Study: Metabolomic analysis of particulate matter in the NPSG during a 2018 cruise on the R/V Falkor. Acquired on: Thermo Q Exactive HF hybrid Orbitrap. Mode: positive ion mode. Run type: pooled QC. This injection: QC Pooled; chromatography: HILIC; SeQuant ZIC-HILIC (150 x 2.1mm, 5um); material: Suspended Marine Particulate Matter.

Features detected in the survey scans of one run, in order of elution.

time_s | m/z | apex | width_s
897 | 139.087 | 4.0e4 | 22
897 | 228.131 | 3.6e4 | 15
897 | 366.212 | 3.5e4 | 11
897 | 163.133 | 3.3e4 | 13
897 | 126.103 | 3.3e4 | 5
897 | 273.170 | 3.1e4 | 10
897 | 303.959 | 3.1e4 | 7
898 | 244.935 | 4.0e4 | 15
898 | 335.189 | 3.2e4 | 12
899 | 220.920 | 3.7e4 | 39
900 | 357.099 | 4.1e4 | 13
900 | 142.048 | 3.3e4 | 4
900 | 196.097 | 3.0e4 | 32
900 | 410.239 | 2.9e4 | 12
900 | 95.049 | 7.3e4 | 14
900 | 374.217 | 4.2e4 | 23
900 | 144.052 | 3.9e4 | 6
900 | 348.238 | 3.5e4 | 17
900 | 199.181 | 3.4e4 | 11
900 | 192.102 | 3.0e4 | 10
901 | 214.144 | 3.8e4 | 7
901 | 207.138 | 3.4e4 | 7
901 | 125.986 | 3.1e4 | 12
902 | 191.107 | 3.4e4 | 27
902 | 313.165 | 3.2e4 | 11
902 | 140.067 | 3.1e4 | 6
902 | 325.202 | 3.1e4 | 8
902 | 356.280 | 3.0e4 | 14
903 | 267.977 | 4.3e4 | 76
903 | 184.181 | 4.2e4 | 148
903 | 173.117 | 4.1e4 | 38
903 | 318.155 | 3.2e4 | 6
905 | 290.196 | 7.3e4 | 267
905 | 261.134 | 4.3e4 | 66
905 | 418.244 | 3.5e4 | 30
905 | 202.108 | 3.0e4 | 8
905 | 332.170 | 3.0e4 | 13
906 | 324.202 | 8.3e4 | 267
906 | 119.069 | 3.9e4 | 99
906 | 126.103 | 3.4e4 | 8
906 | 138.100 | 3.4e4 | 17
906 | 290.269 | 3.2e4 | 5
907 | 251.128 | 4.1e4 | 11
907 | 216.006 | 4.0e4 | 29
907 | 83.050 | 4.0e4 | 133
908 | 198.040 | 3.9e4 | 13
908 | 196.133 | 3.4e4 | 42
908 | 228.131 | 3.3e4 | 20
908 | 83.086 | 3.1e4 | 36
909 | 231.123 | 3.3e4 | 7
909 | 117.103 | 3.2e4 | 16
910 | 142.123 | 4.7e4 | 402
910 | 108.081 | 4.4e4 | 29
910 | 142.048 | 4.3e4 | 9
910 | 236.149 | 4.0e4 | 26
910 | 264.181 | 3.8e4 | 25
910 | 275.149 | 3.4e4 | 17
910 | 253.180 | 3.4e4 | 7
910 | 352.980 | 3.2e4 | 6
911 | 95.050 | 7.7e4 | 16
911 | 294.191 | 7.0e4 | 190
911 | 360.238 | 4.8e4 | 31
911 | 436.254 | 4.3e4 | 138
911 | 390.249 | 4.3e4 | 43
911 | 136.076 | 3.5e4 | 14
911 | 303.959 | 3.4e4 | 15
911 | 227.212 | 3.4e4 | 43
911 | 256.264 | 3.6e4 | 64
911 | 137.133 | 3.1e4 | 6
912 | 408.259 | 5.1e4 | 182
912 | 90.056 | 3.9e4 | 39
912 | 272.149 | 3.3e4 | 20
914 | 175.112 | 3.1e4 | 15
915 | 352.233 | 6.5e4 | 161
915 | 143.107 | 3.8e4 | 26
915 | 325.202 | 3.6e4 | 16
915 | 222.149 | 3.3e4 | 16
915 | 244.935 | 3.2e4 | 6
916 | 169.050 | 9.8e4 | 229
916 | 364.233 | 9.2e4 | 249
916 | 210.113 | 4.5e4 | 85
916 | 99.532 | 4.4e4 | 26
916 | 311.185 | 4.0e4 | 75
916 | 332.170 | 3.8e4 | 36
916 | 410.239 | 3.5e4 | 6
917 | 316.176 | 4.1e4 | 162
917 | 160.097 | 3.8e4 | 25
917 | 294.155 | 3.0e4 | 4
918 | 169.134 | 6.3e4 | 231
918 | 337.205 | 3.8e4 | 18
918 | 207.138 | 3.2e4 | 16
918 | 192.102 | 3.0e4 | 8
919 | 112.084 | 4.6e4 | 268
919 | 313.164 | 3.3e4 | 18
920 | 172.097 | 4.6e4 | 157
920 | 297.170 | 4.5e4 | 18
920 | 357.099 | 4.1e4 | 7
920 | 96.089 | 3.3e4 | 25
920 | 116.989 | 3.2e4 | 6
922 | 366.212 | 3.6e4 | 29
